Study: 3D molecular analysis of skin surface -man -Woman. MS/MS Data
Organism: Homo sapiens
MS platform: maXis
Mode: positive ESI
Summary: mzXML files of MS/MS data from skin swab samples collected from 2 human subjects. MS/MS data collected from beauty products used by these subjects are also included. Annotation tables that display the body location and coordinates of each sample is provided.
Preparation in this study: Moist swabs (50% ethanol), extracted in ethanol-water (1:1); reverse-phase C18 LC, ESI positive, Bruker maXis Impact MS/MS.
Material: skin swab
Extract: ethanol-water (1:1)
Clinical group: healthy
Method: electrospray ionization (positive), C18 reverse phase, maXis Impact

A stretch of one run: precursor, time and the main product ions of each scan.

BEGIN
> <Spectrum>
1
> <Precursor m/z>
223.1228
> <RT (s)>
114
No.;m/z;интенсивность
1;141.9609;1.000
2;153.0586;0.614
3;192.0904;0.614
4;79.0970;0.525
5;163.0907;0.485
6;145.0872;0.435
7;158.0123;0.435
8;192.9989;0.356
9;187.0815;0.347
10;198.1363;0.347
11;111.0124;0.337
12;149.0207;0.327
13;160.9754;0.317
14;188.0272;0.317
15;204.9192;0.297
16;120.9722;0.287
17;95.9994;0.257
18;154.9603;0.257
19;186.1300;0.228
20;221.0913;0.208
21;187.8663;0.178
END

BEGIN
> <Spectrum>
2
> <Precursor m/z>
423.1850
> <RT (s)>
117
No.;m/z;интенсивность
1;291.0862;1.000
2;292.0925;0.802
3;223.0918;0.625
4;223.1380;0.562
5;112.0845;0.552
6;123.0440;0.542
7;408.0442;0.510
8;207.0636;0.500
9;301.0153;0.479
10;323.9805;0.469
11;398.2506;0.469
12;139.0438;0.427
13;293.8218;0.427
14;138.9993;0.417
15;189.0604;0.417
16;421.2301;0.417
17;123.9741;0.396
18;339.2035;0.385
19;343.9887;0.375
20;179.0688;0.365
21;173.0485;0.344
22;255.2336;0.344
END

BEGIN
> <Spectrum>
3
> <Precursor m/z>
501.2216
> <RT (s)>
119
No.;m/z;интенсивность
1;332.0211;1.000
2;454.3566;0.904
3;259.1078;0.865
4;293.1772;0.769
5;348.0123;0.750
6;441.2890;0.712
7;329.0578;0.692
8;275.1643;0.673
9;365.0332;0.654
10;205.0817;0.616
11;243.0807;0.596
12;455.3031;0.577
13;439.9230;0.538
14;272.0897;0.481
15;300.8804;0.442
16;398.0359;0.385
17;407.0355;0.385
18;397.4802;0.231
END

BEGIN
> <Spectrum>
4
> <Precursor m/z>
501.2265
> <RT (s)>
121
No.;m/z;интенсивность
1;299.1428;1.000
2;413.2417;0.658
3;476.9257;0.658
4;296.9371;0.622
5;323.1136;0.525
6;463.0725;0.525
7;487.0707;0.525
8;223.0990;0.512
9;355.0715;0.512
10;134.0303;0.488
11;343.6671;0.451
12;393.9841;0.439
13;388.9795;0.378
14;445.1095;0.366
15;387.0782;0.354
16;253.1043;0.329
17;285.1802;0.146
18;291.0612;0.085
END

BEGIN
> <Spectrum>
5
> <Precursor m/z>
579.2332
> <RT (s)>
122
No.;m/z;интенсивность
1;135.0367;1.000
2;290.0707;0.925
3;247.0629;0.591
4;257.0486;0.570
5;307.0072;0.548
6;323.6791;0.538
7;238.1168;0.505
8;435.1023;0.505
9;275.1674;0.484
10;405.0581;0.484
11;309.1414;0.473
12;325.0734;0.473
13;370.9041;0.473
14;524.6172;0.473
15;447.0429;0.462
16;116.9567;0.452
17;412.1219;0.430
18;514.1270;0.430
19;289.0699;0.419
20;421.6788;0.419
21;428.1068;0.409
22;171.0304;0.398
END

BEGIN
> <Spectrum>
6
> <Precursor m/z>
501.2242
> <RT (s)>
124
No.;m/z;интенсивность
1;300.1562;1.000
2;370.1005;0.721
3;391.0790;0.672
4;137.0797;0.656
5;350.0017;0.656
6;419.0968;0.639
7;367.0211;0.607
8;296.8897;0.590
9;323.2395;0.590
10;386.0382;0.590
11;366.1371;0.574
12;342.1237;0.508
13;399.0017;0.410
14;467.3272;0.213
15;286.2573;0.164
END

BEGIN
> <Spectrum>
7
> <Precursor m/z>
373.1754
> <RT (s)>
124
No.;m/z;интенсивность
1;137.1193;1.000
2;354.9485;0.963
3;107.0912;0.925
4;197.1238;0.906
5;370.2115;0.906
6;143.1094;0.698
7;371.1694;0.547
8;173.0799;0.528
9;326.1154;0.510
10;256.1438;0.472
11;340.0177;0.340
12;176.9632;0.208
END

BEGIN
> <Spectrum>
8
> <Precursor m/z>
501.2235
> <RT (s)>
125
No.;m/z;интенсивность
1;303.2088;1.000
2;224.0102;0.950
3;264.0005;0.933
4;235.0231;0.884
5;299.1129;0.884
6;244.9434;0.800
7;293.7950;0.800
8;357.0141;0.800
9;360.2515;0.800
10;292.0987;0.750
11;265.1464;0.717
12;383.2598;0.700
13;149.0625;0.684
14;166.9951;0.684
15;369.1215;0.684
16;289.9565;0.667
17;185.0813;0.650
18;300.0808;0.650
19;444.9095;0.650
20;285.1611;0.633
21;411.2470;0.633
22;212.0023;0.600
END

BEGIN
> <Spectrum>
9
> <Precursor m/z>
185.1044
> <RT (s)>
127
No.;m/z;интенсивность
1;183.1006;1.000
2;110.0346;0.718
3;139.0344;0.484
4;169.0457;0.484
5;92.0536;0.435
6;98.9606;0.387
7;123.0564;0.387
8;153.0536;0.379
9;170.0564;0.379
10;138.0929;0.371
11;166.0858;0.323
12;168.0356;0.323
13;115.9584;0.315
14;153.0294;0.299
15;142.9619;0.274
16;142.9810;0.266
17;169.0897;0.266
18;123.0851;0.250
19;165.0907;0.234
20;155.0300;0.226
21;141.9525;0.185
22;110.0523;0.121
END

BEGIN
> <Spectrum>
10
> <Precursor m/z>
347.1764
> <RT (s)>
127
No.;m/z;интенсивность
1;185.0818;1.000
2;139.0379;0.261
3;125.0583;0.198
4;153.0525;0.178
5;186.0871;0.157
6;123.0418;0.153
7;170.0529;0.102
8;148.1526;0.100
9;155.0374;0.100
10;167.0721;0.096
11;193.0602;0.096
12;327.0940;0.094
13;106.0436;0.088
14;345.1528;0.088
15;135.0463;0.086
16;165.0513;0.086
17;207.0561;0.086
18;177.0542;0.084
19;223.0610;0.084
20;153.0220;0.082
21;200.9790;0.078
22;188.0741;0.076
END

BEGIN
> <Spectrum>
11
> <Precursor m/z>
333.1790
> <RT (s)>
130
No.;m/z;интенсивность
1;167.0663;1.000
2;183.0832;0.812
3;137.0606;0.792
4;271.0933;0.683
5;146.0336;0.495
6;302.0905;0.485
7;318.0549;0.485
8;331.2065;0.456
9;205.0423;0.446
10;151.0786;0.436
11;220.1046;0.436
12;137.0240;0.426
13;121.0622;0.416
14;138.0625;0.406
15;314.2087;0.406
16;258.1387;0.396
17;273.0037;0.386
18;109.0297;0.376
19;288.0956;0.376
20;295.0789;0.356
21;315.1301;0.356
22;152.0561;0.346
END

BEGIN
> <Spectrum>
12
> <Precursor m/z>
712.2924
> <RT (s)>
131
No.;m/z;интенсивность
1;163.0403;1.000
2;258.9963;0.680
3;509.1681;0.629
4;291.0215;0.608
5;429.0930;0.577
6;624.6735;0.546
7;290.0750;0.516
8;367.1169;0.505
9;559.9982;0.505
10;365.0949;0.495
11;427.0933;0.485
12;291.0860;0.474
13;549.6295;0.474
14;295.0858;0.464
15;339.1270;0.464
16;579.1538;0.454
17;287.0461;0.443
18;275.0594;0.433
19;397.1386;0.423
20;423.1158;0.412
21;501.1587;0.412
22;364.1563;0.402
END

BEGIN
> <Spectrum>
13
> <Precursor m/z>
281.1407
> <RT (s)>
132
No.;m/z;интенсивность
1;268.0704;1.000
2;154.0575;0.905
3;259.0567;0.889
4;257.1033;0.842
5;257.0746;0.825
6;232.0665;0.794
7;171.0984;0.746
8;185.0864;0.746
9;193.9874;0.730
10;219.0662;0.683
11;183.0560;0.651
12;263.0761;0.651
13;98.9763;0.635
14;227.0013;0.635
15;263.2246;0.619
16;99.0456;0.587
17;125.0244;0.571
18;235.0532;0.571
19;215.2451;0.556
20;225.1222;0.524
21;239.2302;0.524
22;247.2469;0.508
END

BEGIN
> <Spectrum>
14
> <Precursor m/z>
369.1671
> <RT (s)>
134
No.;m/z;интенсивность
1;137.0703;1.000
2;212.0888;0.850
3;327.0828;0.794
4;198.9722;0.754
5;278.0607;0.754
6;337.1065;0.740
7;140.0406;0.726
8;242.1757;0.699
9;272.9835;0.658
10;307.0740;0.658
11;205.0419;0.616
12;199.0508;0.589
13;369.1630;0.575
14;133.0807;0.562
15;212.0541;0.562
16;220.9732;0.562
17;247.2344;0.562
18;367.1823;0.562
19;310.9747;0.493
20;208.9530;0.480
21;239.0763;0.480
22;319.0028;0.480
END

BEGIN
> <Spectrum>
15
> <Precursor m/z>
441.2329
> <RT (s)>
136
No.;m/z;интенсивность
1;318.0082;1.000
2;303.0835;0.935
3;120.9834;0.871
4;335.0378;0.854
5;437.4265;0.822
6;204.9735;0.693
7;295.0442;0.629
8;181.0582;0.613
9;344.0550;0.613
10;375.1634;0.613
11;201.0294;0.596
12;239.0578;0.596
13;427.0786;0.596
14;269.1303;0.580
15;320.6897;0.564
16;223.0963;0.532
17;371.1615;0.532
18;235.1416;0.500
19;320.0094;0.500
20;111.0440;0.435
21;424.1964;0.435
22;241.1392;0.387
END

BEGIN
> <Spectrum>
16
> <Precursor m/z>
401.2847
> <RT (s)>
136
No.;m/z;интенсивность
1;399.4149;1.000
2;195.0921;0.983
3;77.8911;0.947
4;221.0766;0.947
5;359.1524;0.930
6;138.0553;0.842
7;252.0325;0.824
8;255.0396;0.824
9;399.2650;0.824
10;185.0809;0.807
11;343.1202;0.789
12;352.1717;0.772
13;299.0641;0.755
14;339.1263;0.755
15;217.8484;0.719
16;299.1605;0.719
17;381.1308;0.719
18;208.0937;0.702
19;373.2809;0.702
20;350.0349;0.667
21;127.1113;0.649
22;343.1623;0.597
END

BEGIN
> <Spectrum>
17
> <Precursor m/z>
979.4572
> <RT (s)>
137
No.;m/z;интенсивность
1;501.1565;1.000
2;502.1533;0.374
3;502.1826;0.374
4;502.1772;0.296
5;682.3142;0.249
6;337.9330;0.226
7;255.1161;0.222
8;500.7424;0.210
9;825.3194;0.198
10;817.1129;0.195
11;498.1494;0.191
12;332.0106;0.187
13;275.0803;0.183
14;502.2175;0.183
15;629.0875;0.175
16;637.0842;0.163
17;261.0691;0.160
18;286.9008;0.156
19;491.8710;0.152
20;369.1172;0.148
21;74.8823;0.144
22;504.1660;0.144
END

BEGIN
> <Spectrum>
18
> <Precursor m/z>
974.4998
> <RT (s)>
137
No.;m/z;интенсивность
1;501.1522;1.000
2;496.1995;0.400
3;153.0515;0.364
4;347.1420;0.364
5;317.1265;0.357
6;499.1342;0.357
7;956.5553;0.357
8;167.0643;0.314
9;444.1285;0.314
10;743.5839;0.314
11;185.0676;0.307
12;471.2202;0.307
13;604.1379;0.307
14;179.0369;0.300
15;497.1195;0.300
16;497.1812;0.300
17;413.1172;0.293
18;528.0609;0.293
19;281.0955;0.286
20;502.1697;0.279
21;295.1025;0.271
22;479.1895;0.264
END

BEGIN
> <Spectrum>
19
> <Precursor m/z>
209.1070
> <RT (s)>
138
No.;m/z;интенсивность
1;191.0772;1.000
2;167.0670;0.859
3;192.0743;0.772
4;153.1230;0.719
5;169.1234;0.666
6;193.8962;0.614
7;154.0800;0.509
8;194.8479;0.491
9;209.1096;0.175
END

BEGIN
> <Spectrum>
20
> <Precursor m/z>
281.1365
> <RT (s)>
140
No.;m/z;интенсивность
1;279.1169;1.000
2;263.0853;0.684
3;251.0887;0.539
4;263.1341;0.521
5;111.0461;0.461
6;164.9897;0.436
7;164.0478;0.419
8;183.1341;0.419
9;223.0458;0.419
10;117.0688;0.402
11;187.0726;0.393
12;209.0911;0.393
13;124.0494;0.385
14;167.1053;0.376
15;221.0706;0.376
16;185.0782;0.359
17;224.0902;0.359
18;279.0836;0.359
19;201.0041;0.342
20;259.0599;0.333
21;220.0688;0.316
22;265.1394;0.308
END

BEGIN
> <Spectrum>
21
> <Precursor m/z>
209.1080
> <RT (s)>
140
No.;m/z;интенсивность
1;151.1150;1.000
2;146.1151;0.967
3;171.0932;0.967
4;159.0423;0.884
5;194.1481;0.884
6;206.9757;0.851
7;190.9669;0.834
8;149.0589;0.717
9;122.0340;0.700
10;182.1175;0.700
11;136.0076;0.667
12;178.0502;0.650
13;197.1042;0.650
14;105.0784;0.617
15;150.0990;0.600
16;132.0587;0.550
END

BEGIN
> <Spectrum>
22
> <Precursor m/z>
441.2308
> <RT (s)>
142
No.;m/z;интенсивность
1;255.1187;1.000
2;383.8586;0.966
3;308.6727;0.866
4;269.8716;0.850
5;144.0128;0.767
6;199.0364;0.767
7;390.2011;0.767
8;289.0717;0.750
9;309.0785;0.733
10;329.0503;0.700
11;349.1042;0.700
12;241.1481;0.683
13;263.1305;0.683
14;137.0608;0.633
15;423.1021;0.617
16;204.0795;0.600
17;342.3218;0.600
18;188.1062;0.567
19;371.1149;0.500
20;439.0131;0.500
21;329.1839;0.483
22;411.1367;0.483
END

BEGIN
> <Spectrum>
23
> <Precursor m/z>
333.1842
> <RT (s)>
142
No.;m/z;интенсивность
1;205.0900;1.000
2;153.0610;0.542
3;297.0915;0.481
4;229.1408;0.444
5;230.1088;0.421
6;221.1089;0.414
7;315.0125;0.391
8;188.1172;0.384
9;263.1176;0.376
10;219.1248;0.368
11;331.1393;0.368
12;188.0653;0.361
13;118.0612;0.338
14;167.0716;0.338
15;259.0563;0.323
16;331.0496;0.316
17;95.0483;0.308
18;271.2202;0.308
19;311.9611;0.308
20;193.0458;0.301
21;123.0472;0.293
22;315.0760;0.293
END

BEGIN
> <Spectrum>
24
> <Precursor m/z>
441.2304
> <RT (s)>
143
No.;m/z;интенсивность
1;409.1339;1.000
2;271.1483;0.803
3;292.1455;0.803
4;413.1893;0.803
5;235.0590;0.788
6;184.9400;0.758
7;241.1421;0.712
8;242.1432;0.697
9;306.1014;0.682
10;305.1169;0.667
11;121.0356;0.652
12;120.0786;0.591
13;208.0361;0.591
14;298.7989;0.591
15;163.0475;0.561
16;439.1682;0.561
17;307.2376;0.546
18;234.2633;0.500
19;290.1624;0.500
20;332.0971;0.485
21;171.0435;0.470
22;222.1430;0.470
END

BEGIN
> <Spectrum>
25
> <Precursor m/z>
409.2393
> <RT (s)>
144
No.;m/z;интенсивность
1;139.1236;1.000
2;212.0946;1.000
3;193.1014;0.966
4;389.9935;0.897
5;351.2723;0.828
6;227.0703;0.810
7;304.1586;0.810
8;323.1607;0.759
9;327.1944;0.759
10;283.1310;0.741
11;391.0735;0.724
12;301.9898;0.707
13;333.1501;0.707
14;407.2567;0.707
15;251.1235;0.690
16;158.1001;0.656
17;239.1317;0.656
18;211.0497;0.638
19;407.1964;0.638
20;209.1055;0.621
21;389.1765;0.604
22;270.3038;0.569
END

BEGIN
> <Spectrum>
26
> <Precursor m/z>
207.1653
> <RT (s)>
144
No.;m/z;интенсивность
1;165.0588;1.000
2;145.0993;0.697
3;149.0962;0.697
4;156.1120;0.682
5;109.1023;0.606
6;163.0782;0.515
7;137.0633;0.470
8;167.0205;0.318
END

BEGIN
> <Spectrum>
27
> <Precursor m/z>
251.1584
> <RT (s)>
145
No.;m/z;интенсивность
1;204.9877;1.000
2;245.2575;1.000
3;213.0695;0.946
4;233.0558;0.946
5;249.0745;0.909
6;206.0290;0.891
7;179.1406;0.873
8;207.0071;0.873
9;249.1562;0.837
10;216.1627;0.782
11;203.0463;0.764
12;222.0868;0.764
13;129.0979;0.709
14;193.0792;0.709
15;135.0438;0.691
16;190.7771;0.691
17;205.0447;0.655
18;249.1154;0.655
19;235.1385;0.618
20;172.0367;0.582
21;110.0709;0.564
22;207.1446;0.273
END

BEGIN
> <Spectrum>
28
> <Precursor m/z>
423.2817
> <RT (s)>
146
No.;m/z;интенсивность
1;140.0711;1.000
2;155.9628;0.939
3;332.1336;0.939
4;420.9604;0.898
5;119.0472;0.816
6;129.1001;0.796
7;176.0325;0.776
8;415.1499;0.776
9;147.0354;0.755
10;267.0644;0.755
11;177.0028;0.735
12;140.0382;0.714
13;301.1084;0.714
14;197.0035;0.674
15;319.1982;0.592
16;376.6528;0.592
17;391.1772;0.592
18;292.0879;0.551
19;303.1181;0.490
20;280.1451;0.429
21;421.4750;0.429
22;333.2407;0.122
END

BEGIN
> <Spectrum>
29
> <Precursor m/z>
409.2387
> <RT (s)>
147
No.;m/z;интенсивность
1;136.0656;1.000
2;261.0109;0.981
3;276.1490;0.942
4;159.1050;0.923
5;339.7752;0.923
6;342.2338;0.885
7;309.0578;0.865
8;247.1216;0.827
9;250.0774;0.827
10;261.1396;0.807
11;383.1771;0.807
12;247.1467;0.788
13;338.0094;0.788
14;378.0057;0.750
15;278.1136;0.731
16;394.1742;0.731
17;137.0563;0.711
18;277.1122;0.711
19;209.0795;0.673
20;268.0735;0.673
21;351.1565;0.635
22;391.1338;0.635
END

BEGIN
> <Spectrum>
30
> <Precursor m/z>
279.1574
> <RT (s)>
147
No.;m/z;интенсивность
1;201.1112;1.000
2;151.0758;0.881
3;236.0885;0.830
4;221.1091;0.780
5;233.0892;0.780
6;191.1786;0.746
7;225.1579;0.729
8;117.0924;0.678
9;234.0807;0.678
10;189.0849;0.644
11;193.0460;0.627
12;221.0647;0.576
13;261.0688;0.576
14;242.1508;0.491
15;243.1210;0.424
16;186.0650;0.407
17;247.8762;0.407
18;188.2233;0.390
19;192.0822;0.237
20;275.2997;0.220
21;263.0888;0.203
END

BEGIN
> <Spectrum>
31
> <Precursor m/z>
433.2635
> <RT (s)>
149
No.;m/z;интенсивность
1;311.0659;1.000
2;132.1182;0.928
3;221.0855;0.928
4;283.1276;0.928
5;173.0851;0.821
6;344.0514;0.821
7;431.1874;0.804
8;129.0504;0.786
9;418.9947;0.768
10;431.1393;0.768
11;400.9915;0.750
12;430.2472;0.715
13;123.0451;0.697
14;231.1700;0.679
15;267.1588;0.679
16;303.0938;0.679
17;209.0796;0.643
18;431.3129;0.643
19;371.1078;0.625
20;178.0024;0.607
21;264.1779;0.607
22;333.0555;0.607
END

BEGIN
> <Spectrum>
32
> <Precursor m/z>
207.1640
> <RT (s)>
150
No.;m/z;интенсивность
1;147.0379;1.000
2;202.0155;0.863
3;191.1045;0.843
4;95.0892;0.824
5;105.0723;0.804
6;168.0612;0.804
7;149.0938;0.784
8;189.1247;0.784
9;122.0340;0.667
10;109.0649;0.549
11;168.1979;0.373
12;165.1253;0.314
END

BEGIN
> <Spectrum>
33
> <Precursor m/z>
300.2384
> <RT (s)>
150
No.;m/z;интенсивность
1;239.2333;1.000
2;298.1185;0.890
3;193.1319;0.844
4;200.0741;0.813
5;298.0773;0.813
6;153.0932;0.797
7;278.9973;0.734
8;267.1491;0.719
9;272.1556;0.687
10;150.0649;0.656
11;238.0742;0.656
12;263.1665;0.656
13;280.2819;0.656
14;121.0993;0.640
15;227.1003;0.640
16;280.2286;0.640
17;163.0451;0.625
18;240.2285;0.609
19;277.0362;0.609
20;143.1022;0.562
21;176.0774;0.562
22;293.0479;0.562
END

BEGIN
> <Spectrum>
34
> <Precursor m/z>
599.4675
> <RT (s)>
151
No.;m/z;интенсивность
1;291.9418;1.000
2;327.1713;0.922
3;287.0490;0.906
4;246.0249;0.875
5;284.1264;0.860
6;281.1054;0.813
7;183.1099;0.797
8;216.1388;0.797
9;272.0637;0.735
10;277.0925;0.719
11;296.0673;0.719
12;338.1231;0.719
13;369.2242;0.719
14;343.1735;0.703
15;385.2682;0.703
16;337.1284;0.688
17;216.1197;0.672
18;220.1013;0.672
19;203.0747;0.656
20;581.1935;0.656
21;417.1597;0.641
22;339.1595;0.625
END

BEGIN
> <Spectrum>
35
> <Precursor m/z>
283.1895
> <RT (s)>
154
No.;m/z;интенсивность
1;251.0845;1.000
2;281.1346;0.965
3;281.1000;0.680
4;266.1415;0.537
5;265.1428;0.503
6;170.0560;0.394
7;187.1061;0.381
8;195.0614;0.367
9;191.0658;0.360
10;213.1204;0.360
11;199.1143;0.347
12;117.0644;0.340
13;109.0306;0.333
14;128.8538;0.326
15;170.0223;0.326
16;185.9971;0.326
17;242.0919;0.326
18;189.0903;0.313
19;147.0764;0.299
20;179.0420;0.299
21;134.0995;0.292
22;164.0146;0.292
END

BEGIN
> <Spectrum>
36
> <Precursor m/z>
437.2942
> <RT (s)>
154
No.;m/z;интенсивность
1;148.0773;1.000
2;243.1117;0.871
3;347.1070;0.806
4;401.1428;0.774
5;102.9674;0.742
6;402.1599;0.742
7;199.0057;0.726
8;431.1102;0.726
9;320.0876;0.710
10;255.0904;0.694
11;277.0062;0.694
12;318.9315;0.694
13;119.0494;0.677
14;186.0595;0.677
15;223.0932;0.677
16;267.0806;0.677
17;325.1203;0.677
18;135.0461;0.661
19;263.0856;0.661
20;357.1524;0.645
21;350.3625;0.629
22;423.0944;0.629
END

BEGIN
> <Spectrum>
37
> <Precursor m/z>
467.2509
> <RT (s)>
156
No.;m/z;интенсивность
1;267.0710;1.000
2;281.1387;0.823
3;322.2347;0.779
4;179.0101;0.750
5;397.1472;0.750
6;324.1093;0.721
7;213.0782;0.691
8;201.0181;0.661
9;339.0787;0.661
10;151.0367;0.647
11;197.0930;0.647
12;225.0774;0.647
13;423.2788;0.647
14;235.0897;0.632
15;465.3113;0.617
16;153.0513;0.588
17;307.1541;0.588
18;175.1017;0.573
19;452.1960;0.573
20;123.0385;0.559
21;265.0973;0.559
22;268.0834;0.559
END

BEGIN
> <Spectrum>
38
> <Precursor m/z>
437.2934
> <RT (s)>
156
No.;m/z;интенсивность
1;305.0963;1.000
2;317.2067;0.947
3;430.8666;0.829
4;145.0537;0.789
5;239.0793;0.737
6;322.1740;0.698
7;205.9519;0.658
8;383.1811;0.631
9;359.0996;0.566
10;435.2108;0.553
11;161.0564;0.513
12;401.1469;0.513
13;255.0791;0.500
14;417.2733;0.500
15;251.1260;0.487
16;280.0686;0.487
17;403.1304;0.487
18;354.1688;0.474
19;419.1454;0.474
20;137.0027;0.461
21;228.9664;0.461
22;225.0714;0.447
END

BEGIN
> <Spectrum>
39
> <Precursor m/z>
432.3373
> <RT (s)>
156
No.;m/z;интенсивность
1;415.2548;1.000
2;416.2660;0.257
3;159.0774;0.210
4;265.1783;0.210
5;145.0465;0.199
6;177.1107;0.188
7;417.2627;0.188
8;371.9901;0.181
9;387.2080;0.181
10;405.0306;0.181
11;399.2122;0.170
12;345.1300;0.167
13;397.2622;0.167
14;371.2137;0.159
15;167.0513;0.156
16;323.0783;0.156
17;371.2395;0.152
18;372.2473;0.152
19;383.1577;0.149
20;415.3689;0.149
21;365.1246;0.145
22;131.0498;0.141
END

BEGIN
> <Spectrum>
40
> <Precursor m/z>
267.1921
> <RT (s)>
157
No.;m/z;интенсивность
1;209.1141;1.000
2;207.0615;0.558
3;158.0760;0.547
4;136.9212;0.495
5;113.0641;0.463
6;231.1275;0.463
7;247.0685;0.442
8;110.0626;0.421
9;135.1201;0.421
10;191.1043;0.400
11;229.0507;0.389
12;265.1037;0.389
13;223.1409;0.379
14;251.1959;0.379
15;159.9873;0.368
16;224.0782;0.368
17;201.1225;0.337
18;265.1444;0.326
19;249.0996;0.305
20;121.0970;0.295
21;251.1202;0.253
22;119.0841;0.242
END

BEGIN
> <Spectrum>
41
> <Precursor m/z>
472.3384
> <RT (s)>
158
No.;m/z;интенсивность
1;455.2454;1.000
2;456.2507;0.547
3;134.0765;0.525
4;456.2783;0.453
5;376.6913;0.417
6;255.1222;0.388
7;386.9495;0.381
8;455.0824;0.367
9;173.0929;0.360
10;195.1170;0.353
11;283.1505;0.338
12;235.1415;0.324
13;243.0869;0.324
14;244.0871;0.324
15;415.2381;0.324
16;305.1588;0.317
17;469.1828;0.302
18;408.1203;0.295
19;233.1469;0.281
20;367.1809;0.266
21;189.0630;0.259
22;197.1292;0.259
END

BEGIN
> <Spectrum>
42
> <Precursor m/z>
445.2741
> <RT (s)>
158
No.;m/z;интенсивность
1;265.1464;1.000
2;266.1456;0.244
3;247.1324;0.203
4;218.2333;0.169
5;239.0454;0.169
6;145.1040;0.163
7;193.0659;0.160
8;203.0860;0.160
9;229.1344;0.154
10;158.1350;0.151
11;443.7465;0.151
12;123.0716;0.137
13;391.2047;0.137
14;250.1435;0.134
15;161.1246;0.131
16;209.0421;0.128
17;443.1305;0.128
18;220.0983;0.125
19;416.6759;0.125
20;111.0628;0.122
21;137.0982;0.122
22;159.0749;0.122
END

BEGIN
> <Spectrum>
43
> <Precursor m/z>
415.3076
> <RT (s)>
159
No.;m/z;интенсивность
1;221.1288;1.000
2;177.1146;0.732
3;171.1037;0.598
4;395.1313;0.598
5;125.1290;0.587
6;216.1190;0.587
7;267.1199;0.587
8;141.0598;0.526
9;133.0859;0.515
10;283.0876;0.505
11;110.9685;0.495
12;371.2214;0.495
13;379.2142;0.474
14;251.0920;0.464
15;354.6973;0.464
16;245.1424;0.454
17;251.9884;0.454
18;300.0976;0.454
19;413.1859;0.433
20;352.9940;0.412
21;402.8350;0.412
22;134.0905;0.402
END

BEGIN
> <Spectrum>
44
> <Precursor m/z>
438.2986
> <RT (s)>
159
No.;m/z;интенсивность
1;338.1487;1.000
2;427.9101;0.984
3;436.2067;0.969
4;208.0709;0.906
5;297.0063;0.843
6;343.1256;0.843
7;370.2995;0.797
8;283.1981;0.781
9;431.2098;0.765
10;249.8353;0.750
11;186.1221;0.734
12;381.0805;0.734
13;110.9685;0.719
14;381.2865;0.719
15;365.1895;0.703
16;147.0500;0.687
17;170.9865;0.687
18;308.0443;0.672
19;160.0176;0.640
20;368.9833;0.640
21;238.1081;0.594
22;262.1216;0.578
END

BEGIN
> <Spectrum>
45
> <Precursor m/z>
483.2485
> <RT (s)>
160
No.;m/z;интенсивность
1;315.1231;1.000
2;137.0589;0.669
3;316.1235;0.412
4;297.1116;0.372
5;239.0859;0.306
6;465.2134;0.301
7;181.0719;0.271
8;242.0924;0.271
9;307.1023;0.271
10;222.0712;0.266
11;480.2360;0.266
12;139.8642;0.256
13;481.2730;0.256
14;266.0901;0.246
15;378.0335;0.246
16;280.0824;0.241
17;281.1325;0.241
18;333.0982;0.241
19;161.0567;0.236
20;318.1294;0.236
21;177.0614;0.226
22;193.0823;0.226
END

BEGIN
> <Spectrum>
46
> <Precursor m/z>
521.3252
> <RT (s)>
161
No.;m/z;интенсивность
1;281.1310;1.000
2;514.2269;0.941
3;291.0684;0.912
4;430.4164;0.912
5;328.1344;0.853
6;215.0406;0.824
7;448.4331;0.824
8;136.9747;0.809
9;151.1101;0.750
10;205.0874;0.750
11;191.0796;0.735
12;239.1285;0.735
13;271.1058;0.735
14;393.2621;0.706
15;175.0358;0.691
16;207.0615;0.691
17;247.0841;0.691
18;280.1118;0.677
19;329.1301;0.677
20;459.2695;0.677
21;195.1087;0.662
22;211.0937;0.662
END

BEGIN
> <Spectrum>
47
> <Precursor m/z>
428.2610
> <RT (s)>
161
No.;m/z;интенсивность
1;104.1068;1.000
2;293.0989;0.589
3;98.9941;0.553
4;231.0943;0.491
5;389.0624;0.464
6;123.0451;0.446
7;425.7743;0.438
8;124.9976;0.411
9;426.2523;0.411
10;321.2030;0.402
11;338.9211;0.402
12;184.0695;0.393
13;311.1992;0.393
14;225.1072;0.384
15;226.1115;0.375
16;355.2782;0.366
17;107.0870;0.357
18;265.1069;0.357
19;295.1330;0.357
20;328.2245;0.357
21;383.2550;0.357
22;110.0668;0.348
END

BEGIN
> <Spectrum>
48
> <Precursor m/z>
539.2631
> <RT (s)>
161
No.;m/z;интенсивность
1;217.1000;1.000
2;283.1457;0.947
3;267.1652;0.930
4;293.1125;0.912
5;375.1447;0.895
6;316.2362;0.860
7;331.0935;0.842
8;181.0501;0.807
9;309.6704;0.807
10;360.1751;0.807
11;255.0745;0.772
12;343.1069;0.772
13;284.1497;0.754
14;305.0823;0.754
15;283.0505;0.737
16;285.0663;0.719
17;161.1953;0.701
18;163.0806;0.701
19;194.0760;0.701
20;296.1660;0.684
21;298.8438;0.684
22;489.4724;0.684
END

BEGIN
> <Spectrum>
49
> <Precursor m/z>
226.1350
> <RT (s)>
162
No.;m/z;интенсивность
1;140.1112;1.000
2;123.0804;0.887
3;101.0600;0.807
4;149.0961;0.791
5;207.1044;0.791
6;113.0282;0.775
7;209.1394;0.775
8;209.1918;0.775
9;191.1387;0.742
10;192.1346;0.742
11;98.0810;0.710
12;206.0518;0.694
13;185.9836;0.678
14;224.1289;0.678
15;189.1314;0.661
16;207.1414;0.661
17;137.0889;0.645
18;162.0124;0.645
19;177.0505;0.645
20;208.1281;0.645
21;208.0650;0.629
22;209.1443;0.629
END

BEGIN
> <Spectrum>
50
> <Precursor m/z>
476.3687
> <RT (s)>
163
No.;m/z;интенсивность
1;459.2755;1.000
2;279.1267;0.461
3;271.1123;0.262
4;460.2761;0.259
5;235.0957;0.192
6;155.0768;0.189
7;175.0779;0.189
8;282.0970;0.189
9;391.1101;0.178
10;133.0820;0.171
11;316.3777;0.171
12;383.1497;0.171
13;297.1364;0.168
14;340.0320;0.164
15;251.0886;0.161
16;302.1037;0.161
17;347.2034;0.157
18;463.1287;0.154
19;177.1098;0.150
20;178.1218;0.150
21;265.1425;0.150
22;132.9750;0.147
END

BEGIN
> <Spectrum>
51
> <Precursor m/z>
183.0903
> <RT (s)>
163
No.;m/z;интенсивность
1;155.0703;1.000
2;123.0389;0.438
3;153.0627;0.263
4;155.1214;0.258
5;125.9852;0.240
6;141.9622;0.240
7;173.0771;0.240
8;95.0519;0.235
9;111.0439;0.230
10;161.9415;0.226
11;125.0599;0.221
12;125.0265;0.212
13;181.0485;0.207
14;94.9611;0.198
15;164.8491;0.198
16;140.0430;0.175
17;105.0681;0.166
18;127.0350;0.166
19;153.0454;0.161
20;142.9950;0.138
21;175.2069;0.138
22;123.9806;0.092
END

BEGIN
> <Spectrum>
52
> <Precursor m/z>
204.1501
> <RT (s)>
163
No.;m/z;интенсивность
1;158.1161;1.000
2;186.1125;0.266
3;165.0101;0.252
4;171.0775;0.224
5;143.1031;0.220
6;190.0768;0.215
7;159.1250;0.206
8;202.1782;0.206
9;116.9546;0.182
10;185.0809;0.173
11;174.9700;0.122
12;118.0591;0.117
END

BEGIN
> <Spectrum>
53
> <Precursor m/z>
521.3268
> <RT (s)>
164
No.;m/z;интенсивность
1;181.0434;1.000
2;459.2841;0.674
3;519.2806;0.612
4;321.1337;0.561
5;265.1331;0.500
6;111.0797;0.469
7;160.0529;0.469
8;501.2813;0.469
9;518.2744;0.469
10;265.1026;0.449
11;519.2216;0.449
12;339.1779;0.429
13;349.0901;0.429
14;498.4915;0.429
15;317.0828;0.418
16;280.1754;0.408
17;181.0878;0.388
18;271.0013;0.388
19;289.1468;0.388
20;515.5776;0.378
21;359.0657;0.367
22;311.0941;0.357
END

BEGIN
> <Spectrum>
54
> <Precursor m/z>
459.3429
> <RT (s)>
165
No.;m/z;интенсивность
1;133.0867;1.000
2;177.1141;0.616
3;313.0911;0.539
4;309.1751;0.521
5;439.3101;0.521
6;369.0904;0.496
7;309.1981;0.470
8;260.7219;0.427
9;282.1441;0.427
10;266.9476;0.410
11;221.1478;0.402
12;337.0445;0.402
13;452.1667;0.393
14;277.1210;0.385
15;131.0727;0.376
16;457.2083;0.376
17;213.0421;0.367
18;299.1469;0.367
19;327.1909;0.359
20;450.1250;0.359
21;265.9341;0.350
22;440.1364;0.350
END

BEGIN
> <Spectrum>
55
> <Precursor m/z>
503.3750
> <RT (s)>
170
No.;m/z;интенсивность
1;177.1127;1.000
2;133.0856;0.567
3;157.1034;0.343
4;140.9134;0.315
5;459.2809;0.303
6;161.1198;0.292
7;217.9545;0.292
8;207.0904;0.287
9;400.7052;0.287
10;153.0220;0.275
11;126.0278;0.264
12;134.0860;0.264
13;221.1368;0.258
14;288.1765;0.258
15;438.4974;0.258
16;154.0206;0.242
17;444.1497;0.236
18;181.0453;0.230
19;248.0959;0.230
20;283.1682;0.225
21;415.2437;0.219
22;466.0979;0.219
END

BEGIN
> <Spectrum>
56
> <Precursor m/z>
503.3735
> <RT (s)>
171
No.;m/z;интенсивность
1;177.1143;1.000
2;133.0875;0.935
3;265.1636;0.885
4;415.2568;0.582
5;360.0210;0.558
6;155.1192;0.541
7;407.1287;0.475
8;362.7411;0.443
9;462.0724;0.443
10;274.1030;0.418
11;371.2263;0.418
12;469.1751;0.418
13;485.2864;0.418
14;209.1174;0.377
15;293.0143;0.377
16;459.2747;0.361
17;495.6967;0.361
18;360.0776;0.353
19;221.1362;0.344
20;389.1181;0.344
21;124.9867;0.336
22;328.2108;0.336
END

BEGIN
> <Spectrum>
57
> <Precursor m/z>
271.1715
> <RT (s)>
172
No.;m/z;интенсивность
1;269.1393;1.000
2;269.1863;0.887
3;182.0748;0.789
4;211.1569;0.774
5;212.0833;0.774
6;138.1350;0.760
7;221.1125;0.718
8;98.1013;0.704
9;208.1314;0.690
10;139.1051;0.676
11;209.0771;0.676
12;239.0705;0.648
13;152.0758;0.591
14;174.1053;0.591
15;125.0980;0.577
16;230.9526;0.577
17;263.1507;0.577
18;234.1147;0.563
19;105.0663;0.549
20;135.1181;0.521
21;225.0838;0.521
22;165.0744;0.507
END

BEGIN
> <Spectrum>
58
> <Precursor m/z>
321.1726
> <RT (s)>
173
No.;m/z;интенсивность
1;261.0659;1.000
2;163.9944;0.965
3;237.0591;0.946
4;277.0728;0.857
5;167.0360;0.839
6;249.0434;0.821
7;215.0584;0.785
8;283.0710;0.785
9;227.0764;0.733
10;290.1019;0.733
11;256.0675;0.714
12;283.1781;0.714
13;315.2005;0.714
14;283.2953;0.697
15;319.1203;0.679
16;319.2127;0.679
17;284.1535;0.661
18;197.9742;0.643
19;108.9673;0.607
20;125.0022;0.607
21;235.0076;0.589
22;149.9432;0.572
END

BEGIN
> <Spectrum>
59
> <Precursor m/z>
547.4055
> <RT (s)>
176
No.;m/z;интенсивность
1;133.0833;1.000
2;545.1962;0.896
3;309.1936;0.517
4;177.1085;0.483
5;459.2847;0.471
6;485.3080;0.385
7;109.0691;0.356
8;327.2012;0.339
9;181.0410;0.333
10;441.2688;0.328
11;219.1183;0.310
12;244.1152;0.310
13;329.2028;0.305
14;456.1748;0.293
15;181.0568;0.287
16;387.1419;0.287
17;221.1404;0.281
18;269.0132;0.281
19;265.1397;0.264
20;266.1582;0.264
21;127.0509;0.259
22;237.0009;0.259
END

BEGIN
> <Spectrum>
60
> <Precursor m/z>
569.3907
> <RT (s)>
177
No.;m/z;интенсивность
1;323.1716;1.000
2;394.1233;0.932
3;327.1801;0.915
4;307.1614;0.864
5;249.1081;0.847
6;308.1108;0.847
7;261.8800;0.814
8;311.1714;0.814
9;299.0781;0.796
10;341.1270;0.796
11;361.1792;0.779
12;248.0927;0.746
13;308.0339;0.746
14;398.1833;0.746
15;567.3685;0.678
16;361.1484;0.661
17;376.1512;0.661
18;401.0915;0.661
19;407.0601;0.661
20;539.1953;0.661
21;307.1195;0.644
22;312.0919;0.644
END
